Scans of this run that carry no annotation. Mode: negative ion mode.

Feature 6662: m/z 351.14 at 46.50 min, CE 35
177.10 4.9; 215.13 8.6; 227.08 16.1; 245.20 45.5; 289.11 100.0; 305.16 9.4; 307.17 3.1; 332.98 20.9

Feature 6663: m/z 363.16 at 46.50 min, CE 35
160.90 2.1; 185.20 2.2; 201.10 79.3; 202.17 100.0; 226.10 2.0; 243.28 3.5; 244.18 4.4; 273.00 14.4; 274.06 24.0; 303.22 16.8; 304.13 44.5; 320.17 2.3; 333.98 3.8; 345.23 4.5; 346.36 4.2

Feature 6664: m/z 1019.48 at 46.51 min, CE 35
517.51 25.7; 537.10 30.5; 549.40 29.8; 657.23 23.2; 679.86 29.2; 822.78 21.2; 901.11 69.4; 903.14 52.4; 913.76 51.8; 931.08 77.3; 949.20 95.8; 961.45 100.0; 977.64 78.6; 989.82 17.5; 993.81 29.4; 999.49 18.7; 1003.18 51.9; 1011.77 87.6

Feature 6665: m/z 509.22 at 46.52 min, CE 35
161.02 5.5; 185.16 21.4; 269.19 13.0; 287.13 47.2; 310.51 3.9; 311.29 14.8; 328.33 3.7; 329.34 19.1; 345.45 4.5; 347.23 100.0; 389.28 5.5; 419.04 11.3; 419.67 4.3; 449.20 7.3; 463.12 7.1; 473.26 6.9; 490.63 14.2; 491.39 39.1

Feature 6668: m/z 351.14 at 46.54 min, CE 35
171.18 2.3; 177.06 5.7; 215.22 9.7; 227.13 15.1; 245.21 45.7; 289.09 100.0; 305.13 13.3; 307.24 3.9; 332.94 21.2

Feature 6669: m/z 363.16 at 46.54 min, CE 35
131.00 2.7; 161.06 3.9; 187.12 2.2; 201.11 62.3; 202.10 100.0; 244.06 7.0; 272.99 7.1; 274.11 18.1; 303.48 11.0; 304.22 39.5; 320.19 2.4; 345.23 4.7; 346.23 7.7

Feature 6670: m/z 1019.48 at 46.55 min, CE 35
425.60 38.7; 673.34 19.9; 679.61 38.3; 687.67 21.5; 697.37 15.1; 718.24 20.8; 773.34 22.4; 842.00 24.1; 854.24 36.5; 859.43 13.1; 892.60 22.1; 913.53 43.6; 922.16 23.8; 941.21 36.5; 959.42 49.6; 977.48 100.0; 979.63 12.2; 1002.61 84.3

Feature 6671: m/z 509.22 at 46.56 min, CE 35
161.08 3.6; 185.11 12.7; 267.15 3.4; 269.24 11.2; 287.22 47.1; 311.21 14.8; 328.47 5.8; 329.24 17.0; 346.04 4.8; 347.26 100.0; 389.32 5.2; 419.20 12.6; 449.12 7.1; 463.23 9.0; 465.28 3.4; 473.13 4.1; 490.44 5.6; 491.32 41.6

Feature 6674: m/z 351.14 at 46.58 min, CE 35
171.11 2.8; 176.99 5.2; 215.13 7.8; 227.10 16.6; 245.16 43.1; 289.09 100.0; 305.16 19.6; 307.17 3.9; 332.92 23.5

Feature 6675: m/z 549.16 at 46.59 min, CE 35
225.31 7.5; 269.30 7.0; 285.11 6.6; 305.05 10.0; 327.24 6.7; 368.28 7.4; 369.30 7.7; 387.22 25.6; 387.85 6.8; 429.37 9.6; 443.62 7.8; 459.35 19.6; 489.49 11.7; 503.26 100.0; 505.19 23.4; 518.66 8.8; 529.10 10.9; 530.72 25.5

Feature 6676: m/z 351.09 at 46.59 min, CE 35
171.13 3.0; 177.08 5.0; 215.15 10.8; 227.06 16.8; 244.61 2.3; 245.24 40.5; 289.18 100.0; 305.04 19.3; 307.20 4.6; 332.97 27.0

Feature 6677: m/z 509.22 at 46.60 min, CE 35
161.06 4.4; 185.18 14.5; 267.17 12.2; 269.20 16.1; 287.21 41.6; 310.47 6.4; 311.26 11.1; 328.39 8.5; 329.27 37.1; 347.24 100.0; 419.28 20.8; 430.53 4.7; 449.37 16.8; 463.11 17.7; 465.40 8.1; 473.21 5.3; 491.28 67.0; 492.47 4.1

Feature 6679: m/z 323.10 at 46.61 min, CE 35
100.94 17.4; 112.96 26.1; 118.92 6.0; 125.00 4.0; 130.88 3.3; 142.98 20.7; 160.97 100.0; 178.99 14.0; 197.09 3.3; 203.05 9.4; 221.10 13.9; 233.12 66.5; 235.11 7.1; 263.12 4.4; 275.02 5.8; 277.07 14.9; 279.12 3.6; 305.14 36.6

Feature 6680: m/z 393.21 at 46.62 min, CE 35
195.14 3.9; 197.13 3.2; 213.16 30.1; 229.20 4.2; 231.23 100.0; 245.15 2.4; 287.31 3.6; 297.01 5.4; 305.18 3.2; 321.10 3.8; 331.25 2.4; 345.25 2.6; 347.29 4.4; 349.12 6.3; 357.41 2.3; 373.74 2.2; 375.25 45.9

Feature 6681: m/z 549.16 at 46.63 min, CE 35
208.96 7.7; 225.12 6.1; 283.56 5.6; 285.19 9.4; 347.49 4.1; 365.18 4.2; 369.18 8.4; 433.16 5.7; 434.59 6.7; 452.26 5.1; 453.36 5.2; 458.80 5.8; 459.42 5.2; 503.29 100.0; 505.26 30.2; 513.66 5.3; 528.42 4.2; 531.15 18.1

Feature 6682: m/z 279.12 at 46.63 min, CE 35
96.94 10.1; 121.94 13.8; 122.89 3.2; 136.98 44.2; 139.02 10.6; 151.06 3.1; 162.17 4.5; 163.09 8.0; 177.08 14.7; 179.94 6.7; 187.10 43.5; 190.15 3.4; 205.13 100.0; 217.14 19.3; 235.10 67.8; 249.17 4.1; 251.15 3.5; 261.16 22.9

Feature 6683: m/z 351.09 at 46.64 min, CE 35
171.09 2.9; 177.14 5.3; 187.06 2.7; 188.15 4.2; 215.17 7.8; 227.13 16.4; 245.11 43.9; 289.09 100.0; 305.06 28.1; 307.12 4.3; 323.08 2.8; 332.35 10.4; 333.09 23.8

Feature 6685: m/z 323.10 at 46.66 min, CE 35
100.86 21.5; 112.94 28.7; 124.96 5.9; 130.97 6.4; 143.03 27.2; 160.90 100.0; 167.05 5.5; 179.01 24.5; 203.11 20.8; 221.07 26.2; 233.09 82.9; 235.07 10.5; 263.06 7.8; 275.14 7.0; 277.16 20.5; 279.10 5.8; 293.15 7.9; 305.08 41.9

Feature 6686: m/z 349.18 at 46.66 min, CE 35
185.16 2.9; 187.13 75.1; 201.14 2.8; 229.16 2.8; 303.08 3.5; 305.23 2.8; 313.21 4.8; 331.19 100.0

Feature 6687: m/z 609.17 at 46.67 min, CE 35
286.16 3.0; 299.15 2.9; 301.07 100.0; 315.16 4.2; 325.22 6.2; 343.20 12.1; 385.17 3.1; 403.25 4.0; 447.28 5.4; 489.39 8.0

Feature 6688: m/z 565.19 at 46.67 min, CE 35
178.61 38.3; 385.26 86.8; 403.15 91.3; 443.28 33.8; 461.98 67.1; 469.12 73.0; 475.21 46.6; 479.31 64.9; 493.28 28.5; 518.74 80.6; 519.75 37.0; 521.31 52.0; 529.20 72.4; 535.72 100.0; 543.48 69.7; 547.06 54.3; 548.48 31.6; 550.36 32.4

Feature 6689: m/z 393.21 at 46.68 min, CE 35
112.95 2.1; 142.93 3.6; 213.14 30.4; 229.19 5.4; 231.24 100.0; 255.24 3.1; 303.11 2.7; 305.11 2.2; 317.11 3.7; 347.22 9.4; 349.29 4.5; 374.61 2.2; 375.33 32.5

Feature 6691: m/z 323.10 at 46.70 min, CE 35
100.89 19.4; 112.92 37.8; 118.92 5.9; 124.89 8.1; 130.95 6.0; 142.98 19.2; 160.98 100.0; 167.08 5.5; 178.92 17.9; 203.12 12.3; 221.11 19.4; 233.05 85.5; 235.17 8.4; 263.13 5.9; 275.17 6.5; 277.05 15.7; 293.03 7.5; 305.09 37.4

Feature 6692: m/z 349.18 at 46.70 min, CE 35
169.08 2.6; 185.17 2.0; 187.11 79.0; 201.21 3.4; 213.14 2.2; 229.26 2.1; 313.18 2.5; 331.20 100.0

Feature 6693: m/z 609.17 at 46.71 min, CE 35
242.14 2.3; 286.09 2.5; 301.07 100.0; 315.12 2.5; 325.20 7.9; 343.18 15.1; 385.18 3.1; 403.11 2.1; 429.09 2.0; 447.19 4.0; 489.19 14.4; 591.37 2.0

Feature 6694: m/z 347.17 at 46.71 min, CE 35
112.94 2.8; 125.03 4.6; 142.92 69.3; 162.99 5.3; 185.04 22.3; 257.13 100.0; 287.15 2.6; 299.32 3.4; 311.16 3.4; 329.17 23.1

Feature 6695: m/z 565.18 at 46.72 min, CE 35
323.02 40.9; 341.70 40.4; 385.20 100.0; 387.39 54.8; 402.11 49.7; 421.38 36.2; 469.34 44.1; 475.22 80.9; 476.30 44.0; 477.62 28.5; 493.34 37.5; 503.48 55.1; 505.29 37.8; 519.15 94.7; 521.30 47.5; 528.95 30.8; 535.55 39.6; 542.85 33.8

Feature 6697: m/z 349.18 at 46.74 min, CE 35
187.09 80.5; 201.18 4.4; 313.28 2.3; 331.23 100.0

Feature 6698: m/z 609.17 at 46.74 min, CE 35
283.06 2.3; 286.16 4.1; 301.08 100.0; 315.21 3.1; 325.11 10.9; 343.14 17.6; 355.17 2.2; 367.21 2.7; 403.27 2.9; 429.14 2.1; 447.33 3.0; 489.25 14.5

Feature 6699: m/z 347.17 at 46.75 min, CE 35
113.04 2.4; 125.00 3.4; 142.95 62.7; 163.03 2.9; 185.06 23.3; 257.13 100.0; 303.18 2.3; 329.15 17.6

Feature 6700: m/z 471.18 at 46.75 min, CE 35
165.03 12.4; 179.05 9.1; 245.11 25.8; 246.19 9.6; 263.09 31.8; 287.00 24.7; 305.21 23.2; 309.26 9.1; 317.17 54.3; 334.50 9.4; 335.27 37.8; 365.10 22.0; 407.07 12.3; 416.08 8.9; 424.56 33.7; 425.21 100.0; 427.25 35.8; 453.25 45.0

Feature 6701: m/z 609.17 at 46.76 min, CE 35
242.12 2.5; 286.13 2.1; 301.10 100.0; 302.10 18.1; 315.20 2.6; 325.19 7.8; 343.14 16.1; 344.19 3.3; 385.19 2.1; 403.08 3.8; 447.27 3.5; 489.20 12.6; 490.19 3.6

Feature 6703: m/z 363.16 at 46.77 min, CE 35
160.88 3.4; 201.06 100.0; 243.19 4.5; 272.96 15.2; 303.19 7.2; 319.27 2.4; 345.23 3.3

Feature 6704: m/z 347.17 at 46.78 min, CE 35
112.94 2.0; 125.03 3.3; 142.92 75.6; 163.05 3.3; 185.08 24.7; 257.14 100.0; 287.34 2.6; 299.17 2.0; 303.24 2.3; 329.09 17.9

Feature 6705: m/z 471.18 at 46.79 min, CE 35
178.99 5.0; 219.27 11.6; 245.11 4.5; 263.09 29.2; 269.11 3.7; 287.21 21.6; 304.81 6.9; 307.06 8.4; 317.08 31.2; 335.04 33.8; 364.94 13.3; 406.75 7.8; 409.27 5.9; 425.07 100.0; 427.25 16.0; 435.11 3.9; 452.55 3.8; 453.31 12.6

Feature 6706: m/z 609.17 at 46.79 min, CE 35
241.96 3.2; 286.01 3.3; 301.12 100.0; 302.13 17.2; 315.19 2.1; 325.14 9.8; 343.15 14.8; 344.20 4.0; 367.18 2.7; 385.14 3.0; 403.09 2.9; 447.15 4.7; 489.20 13.7; 490.12 3.1

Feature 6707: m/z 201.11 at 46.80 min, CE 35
58.90 5.8; 139.11 100.0; 183.11 72.0

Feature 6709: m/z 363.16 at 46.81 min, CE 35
160.96 3.0; 201.11 100.0; 243.19 5.6; 273.05 21.4; 303.20 8.5; 319.27 2.1; 345.28 4.1

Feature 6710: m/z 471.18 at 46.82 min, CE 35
153.09 6.8; 165.07 4.0; 219.26 16.5; 244.99 9.3; 263.10 40.7; 287.11 39.6; 305.04 31.2; 309.60 4.0; 317.10 27.7; 335.06 30.0; 352.98 4.6; 365.07 15.4; 369.38 5.3; 406.93 13.0; 425.06 100.0; 426.45 6.8; 427.20 4.5; 453.36 18.2

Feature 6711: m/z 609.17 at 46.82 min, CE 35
286.11 3.1; 301.13 100.0; 302.12 18.9; 315.11 2.5; 325.17 9.7; 326.17 2.3; 343.18 15.6; 344.17 3.3; 355.19 2.2; 403.19 3.5; 447.21 2.9; 489.17 12.7; 490.16 4.7

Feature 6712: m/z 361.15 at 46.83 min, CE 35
128.96 45.3; 139.03 13.9; 158.94 32.4; 177.03 20.8; 183.05 27.1; 199.10 50.2; 201.04 14.5; 271.04 15.1; 272.84 5.9; 283.23 5.5; 299.25 20.3; 301.25 12.4; 315.11 5.3; 317.13 18.9; 323.22 7.9; 325.22 10.5; 331.12 7.8; 343.19 100.0

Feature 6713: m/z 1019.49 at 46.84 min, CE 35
444.19 17.6; 463.33 19.3; 505.08 28.9; 633.34 21.0; 665.19 21.8; 674.09 42.6; 677.29 46.2; 685.59 28.3; 795.10 81.2; 797.57 47.3; 847.22 19.8; 856.83 38.5; 867.11 100.0; 929.55 53.7; 956.93 50.5; 961.09 58.1; 974.28 57.3; 975.29 43.8

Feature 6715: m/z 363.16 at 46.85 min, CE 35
161.04 2.6; 201.07 100.0; 243.08 6.5; 273.00 26.3; 303.16 7.0; 333.21 2.8; 345.22 6.3

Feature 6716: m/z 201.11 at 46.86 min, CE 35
58.87 2.6; 139.05 100.0; 183.04 66.9

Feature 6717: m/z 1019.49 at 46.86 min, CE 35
530.88 19.2; 533.31 18.8; 617.17 55.9; 645.09 16.6; 661.73 16.4; 751.25 19.2; 794.97 14.0; 795.86 41.3; 857.33 100.0; 872.87 45.5; 881.32 25.3; 929.59 26.1; 931.56 17.0; 957.09 23.1; 967.25 51.0; 974.98 13.8; 997.22 17.9; 1001.69 38.1

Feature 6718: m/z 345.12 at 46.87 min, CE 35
143.02 6.7; 147.00 6.0; 161.04 3.1; 164.99 100.0; 183.09 4.2; 201.07 34.4; 239.22 6.8; 243.12 3.5; 255.14 33.0; 257.25 16.5; 273.17 4.0; 285.17 5.8; 299.25 2.9; 300.17 7.7; 301.27 6.1; 309.29 7.1; 315.16 3.6; 327.29 32.7

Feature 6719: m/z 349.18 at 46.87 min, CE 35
169.06 2.9; 187.13 95.9; 188.22 18.1; 201.17 4.2; 229.25 2.2; 331.21 100.0; 332.22 39.2

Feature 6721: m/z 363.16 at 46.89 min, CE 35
130.90 4.7; 160.97 2.2; 201.08 73.8; 202.18 100.0; 226.20 2.3; 243.24 5.6; 244.12 9.4; 273.02 17.1; 274.08 36.8; 303.34 5.9; 304.24 14.5; 319.35 6.2; 320.32 4.1; 334.30 2.9; 345.17 3.7; 346.04 11.1

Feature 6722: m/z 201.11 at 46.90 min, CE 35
139.01 100.0; 183.04 63.1

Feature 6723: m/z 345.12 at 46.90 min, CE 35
142.92 10.5; 147.01 5.8; 160.91 3.2; 164.99 100.0; 183.17 6.5; 201.15 35.8; 239.09 6.5; 255.11 38.6; 257.15 18.1; 273.16 2.8; 283.21 3.9; 285.14 2.5; 299.21 4.6; 300.25 8.3; 301.36 7.1; 309.25 12.1; 315.18 4.1; 327.17 40.9

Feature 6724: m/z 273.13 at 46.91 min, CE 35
131.01 10.4; 139.13 9.3; 149.03 10.4; 152.90 9.9; 155.10 22.3; 175.04 16.8; 180.88 9.3; 193.10 18.7; 201.16 100.0; 212.95 66.7; 214.91 21.9; 217.27 10.4; 229.12 96.9; 231.14 12.7; 237.13 21.7; 243.04 88.0; 244.93 13.9; 255.27 78.9

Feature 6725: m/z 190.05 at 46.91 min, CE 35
128.07 4.7; 144.00 8.2; 145.94 100.0

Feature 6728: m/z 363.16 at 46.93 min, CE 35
131.04 2.8; 161.04 2.9; 201.10 80.3; 202.10 100.0; 226.10 4.0; 243.21 5.2; 244.26 10.0; 272.96 14.6; 274.08 35.6; 303.28 3.4; 304.17 12.5; 333.98 2.9; 345.21 3.9; 346.17 13.1

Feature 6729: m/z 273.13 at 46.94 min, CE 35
92.95 3.8; 155.03 5.9; 167.20 5.4; 171.07 4.8; 172.49 3.6; 183.10 3.7; 193.09 19.3; 199.13 6.0; 201.15 100.0; 213.17 13.4; 214.96 6.3; 227.11 3.9; 229.12 34.3; 237.00 21.2; 243.17 32.1; 245.18 23.6; 255.23 74.9; 258.18 4.6

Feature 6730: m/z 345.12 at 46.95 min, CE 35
142.98 7.3; 147.00 5.8; 160.97 3.8; 164.98 100.0; 183.05 7.0; 201.06 40.4; 239.16 6.1; 251.19 2.7; 255.10 32.4; 257.25 18.4; 285.12 3.2; 291.13 2.8; 299.07 4.4; 300.17 14.4; 301.12 5.3; 309.25 9.8; 315.02 3.2; 327.23 44.0

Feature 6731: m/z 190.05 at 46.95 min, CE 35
128.08 4.7; 144.07 8.1; 145.97 100.0

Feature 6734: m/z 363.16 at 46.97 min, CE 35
160.98 2.7; 201.14 100.0; 202.11 67.7; 243.19 5.7; 244.10 4.5; 273.03 24.5; 274.13 16.0; 303.10 9.3; 304.22 8.6; 320.18 2.6; 333.21 2.6; 334.26 5.1; 345.18 9.8; 346.30 7.8

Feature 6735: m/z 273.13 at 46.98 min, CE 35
143.17 7.4; 150.95 8.1; 175.24 16.0; 183.03 10.2; 193.16 30.5; 195.11 9.0; 201.15 82.4; 210.99 19.2; 213.16 8.2; 217.05 29.4; 229.11 97.4; 230.10 14.6; 237.20 17.8; 243.08 55.0; 244.22 7.6; 245.15 59.3; 255.19 100.0; 258.24 7.5

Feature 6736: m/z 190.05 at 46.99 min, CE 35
127.97 4.3; 143.98 9.0; 145.99 100.0

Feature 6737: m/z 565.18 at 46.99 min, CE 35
179.27 37.6; 330.31 67.4; 333.36 21.1; 355.27 22.6; 429.02 65.8; 438.53 92.6; 469.33 95.7; 475.30 59.2; 484.41 94.6; 493.42 29.6; 504.83 100.0; 505.57 33.3; 516.31 28.0; 519.21 41.8; 520.27 34.0; 521.35 94.8; 545.07 46.9; 547.36 37.4

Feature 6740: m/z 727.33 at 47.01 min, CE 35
381.47 41.4; 387.45 32.8; 534.04 39.5; 535.32 36.6; 547.48 32.0; 558.15 41.8; 559.30 34.7; 561.36 66.0; 565.28 41.0; 600.43 71.5; 618.11 46.5; 639.47 49.7; 641.32 64.4; 667.85 90.9; 681.69 73.2; 683.42 44.0; 709.16 78.5; 717.96 100.0

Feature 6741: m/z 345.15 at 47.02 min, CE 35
142.95 12.5; 147.03 6.4; 161.00 5.7; 164.98 100.0; 183.09 8.5; 201.13 55.1; 239.28 8.2; 255.19 55.4; 257.19 20.6; 281.45 2.5; 285.19 4.4; 291.35 4.5; 299.07 9.1; 300.27 10.3; 301.19 8.7; 309.35 9.2; 315.12 6.7; 327.16 66.6

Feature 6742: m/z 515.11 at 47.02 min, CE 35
353.15 100.0; 497.28 2.2

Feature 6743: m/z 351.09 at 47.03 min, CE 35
113.01 2.0; 178.86 2.5; 187.03 22.4; 188.11 46.2; 189.13 5.3; 227.08 2.9; 229.28 2.2; 230.14 3.4; 245.01 3.5; 279.08 2.2; 289.14 8.5; 305.03 97.5; 307.18 5.5; 321.04 2.7; 323.19 7.5; 331.35 5.6; 332.28 100.0; 333.26 23.6

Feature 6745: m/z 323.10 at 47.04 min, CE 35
100.98 23.0; 112.95 34.6; 118.95 5.1; 124.92 7.5; 142.95 25.5; 155.07 6.9; 159.08 6.1; 160.94 100.0; 179.01 13.4; 203.03 15.2; 221.09 12.6; 233.02 90.3; 235.13 10.4; 275.12 6.5; 277.17 16.9; 279.23 5.9; 293.19 5.7; 305.13 31.2

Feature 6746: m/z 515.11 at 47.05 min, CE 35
353.18 100.0; 394.29 2.6; 470.51 2.2; 471.28 2.1; 497.24 3.9

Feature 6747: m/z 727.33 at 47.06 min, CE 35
397.96 51.3; 547.21 71.3; 556.33 30.3; 565.56 25.5; 587.11 31.3; 598.28 26.7; 608.46 25.4; 612.98 59.4; 619.41 35.9; 628.39 26.0; 639.90 33.8; 646.42 26.2; 655.50 39.2; 665.31 62.9; 672.82 23.1; 683.14 49.3; 703.92 100.0; 708.83 95.9

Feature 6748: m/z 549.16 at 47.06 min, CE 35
225.08 2.7; 229.27 3.1; 357.14 3.4; 359.35 2.9; 369.23 6.7; 387.12 18.5; 407.73 2.9; 429.32 3.5; 459.44 14.8; 462.99 2.6; 475.30 5.2; 477.71 3.6; 487.76 2.9; 489.53 4.3; 503.29 100.0; 505.19 11.2; 513.14 2.8; 531.19 6.8

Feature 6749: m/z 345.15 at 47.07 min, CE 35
113.11 3.2; 143.02 14.0; 147.10 5.7; 161.00 4.3; 165.05 100.0; 183.11 8.3; 199.11 2.8; 201.07 52.3; 239.18 6.0; 255.14 75.5; 257.21 18.3; 285.04 6.4; 299.16 6.5; 300.20 9.8; 301.17 11.0; 309.33 8.1; 315.07 6.1; 327.25 62.0

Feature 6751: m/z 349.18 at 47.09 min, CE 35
187.10 71.5; 201.13 2.4; 229.23 5.6; 331.24 100.0

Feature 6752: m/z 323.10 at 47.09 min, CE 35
101.01 15.4; 112.89 26.0; 118.93 3.3; 125.03 3.7; 143.00 24.2; 160.97 100.0; 167.06 5.0; 179.03 10.8; 203.03 9.6; 221.13 17.5; 233.02 80.7; 234.89 7.8; 262.97 3.6; 275.04 3.7; 277.19 17.5; 279.23 5.1; 293.15 6.5; 305.13 40.1

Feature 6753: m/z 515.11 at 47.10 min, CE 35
353.14 100.0

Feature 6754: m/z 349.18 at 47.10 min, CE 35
169.14 2.1; 187.13 76.2; 188.20 21.4; 201.19 5.2; 229.14 4.2; 241.21 2.8; 331.23 100.0; 332.21 53.6

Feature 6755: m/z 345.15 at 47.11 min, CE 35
143.04 22.5; 147.04 5.1; 161.05 6.5; 164.96 85.7; 183.08 9.4; 201.15 47.0; 239.25 6.6; 255.10 100.0; 257.18 22.7; 273.12 2.8; 285.01 4.9; 291.21 4.1; 299.08 12.7; 300.22 7.8; 301.27 6.7; 309.18 7.8; 315.07 4.4; 327.15 58.0

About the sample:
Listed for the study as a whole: food metagenome, blank sample
Acquired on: LTQ-FT (Thermo Fisher Scientific)
Sample: food: Honey; organism: food metagenome
Data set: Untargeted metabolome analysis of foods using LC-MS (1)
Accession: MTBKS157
